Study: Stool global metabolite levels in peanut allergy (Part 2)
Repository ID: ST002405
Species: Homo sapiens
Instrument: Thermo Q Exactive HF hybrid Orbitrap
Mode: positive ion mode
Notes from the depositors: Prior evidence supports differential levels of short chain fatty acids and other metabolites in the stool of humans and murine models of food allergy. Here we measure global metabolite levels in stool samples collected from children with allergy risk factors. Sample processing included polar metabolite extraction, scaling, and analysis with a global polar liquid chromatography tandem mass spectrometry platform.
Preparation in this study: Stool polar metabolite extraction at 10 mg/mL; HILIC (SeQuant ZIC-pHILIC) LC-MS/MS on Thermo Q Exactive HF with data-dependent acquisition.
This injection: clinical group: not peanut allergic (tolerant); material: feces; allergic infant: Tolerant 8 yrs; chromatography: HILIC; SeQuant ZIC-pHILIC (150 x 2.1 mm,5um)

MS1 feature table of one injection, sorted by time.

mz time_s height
246.1804 616 4.2e5
112.0398 616 3.2e5
315.1532 616 2.8e5
273.1202 616 2.5e5
244.0826 616 2.4e5
258.2189 616 2.1e5
205.0901 616 2.0e5
182.0818 616 2.0e5
258.2164 617 2.0e5
130.0505 617 1.7e5
246.1822 619 4.2e5
100.0763 619 3.9e5
213.0991 619 3.1e5
214.0713 619 2.5e5
220.1185 619 2.3e5
135.0557 619 2.2e5
141.0663 619 2.1e5
232.0819 619 2.0e5
171.1497 619 1.8e5
356.1581 619 1.8e5
158.0929 619 1.6e5
290.1331 619 1.6e5
215.1023 619 1.6e5
289.0931 619 1.4e5
224.0513 619 1.1e5
315.1565 620 3.4e5
178.5821 620 2.4e5
248.1311 620 1.9e5
215.1035 620 1.7e5
312.1649 620 1.6e5
356.1540 620 1.6e5
229.1177 620 1.6e5
174.1131 620 1.3e5
198.0976 620 1.3e5
229.1193 622 1.9e5
265.1257 622 1.3e5
313.1120 622 1.3e5
171.0657 622 1.2e5
312.1680 623 1.6e5
172.0722 623 1.1e5
130.0867 624 2.2e5
244.1475 624 2.1e5
132.0661 624 1.8e5
259.0911 624 1.3e5
148.0608 626 4.0e5
283.1411 626 3.4e5
132.0658 626 2.4e5
365.1800 626 2.2e5
265.1282 626 1.7e5
259.0937 626 1.2e5
256.0912 626 1.1e5
201.0873 627 3.6e5
365.1834 627 2.4e5
188.0921 627 2.3e5
290.1359 627 1.6e5
250.0931 627 1.2e5
366.1068 627 1.1e5
177.0874 629 4.0e5
171.1132 629 3.7e5
283.1386 629 3.2e5
310.1115 629 2.8e5
287.1250 629 2.5e5
214.0914 629 2.0e5
103.1237 629 1.6e5
282.1435 629 1.2e5
410.1091 629 1.1e5
320.1466 630 3.5e5
320.1437 630 3.1e5
208.1187 630 3.0e5
130.1596 630 2.6e5
178.1075 630 2.5e5
310.1146 630 2.4e5
287.1223 630 2.2e5
226.1177 630 1.9e5
86.0972 630 1.7e5
307.1038 630 1.4e5
98.0607 630 1.3e5
410.1139 630 1.3e5
187.0715 630 1.2e5
207.1064 630 1.2e5
375.1894 630 1.2e5
123.0410 630 1.1e5
242.1320 631 4.0e5
224.1729 631 1.7e5
176.1337 631 1.5e5
248.1120 633 3.0e5
144.9827 633 2.6e5
170.0928 633 2.6e5
346.1953 633 1.5e5
178.0997 634 4.3e5
176.1283 634 3.8e5
190.1079 634 3.1e5
342.1641 634 2.7e5
141.5819 634 1.8e5
364.1733 634 1.3e5
260.1593 635 3.2e5
104.0900 635 3.1e5
161.1007 635 2.2e5
342.1676 635 2.1e5
248.1229 635 1.6e5
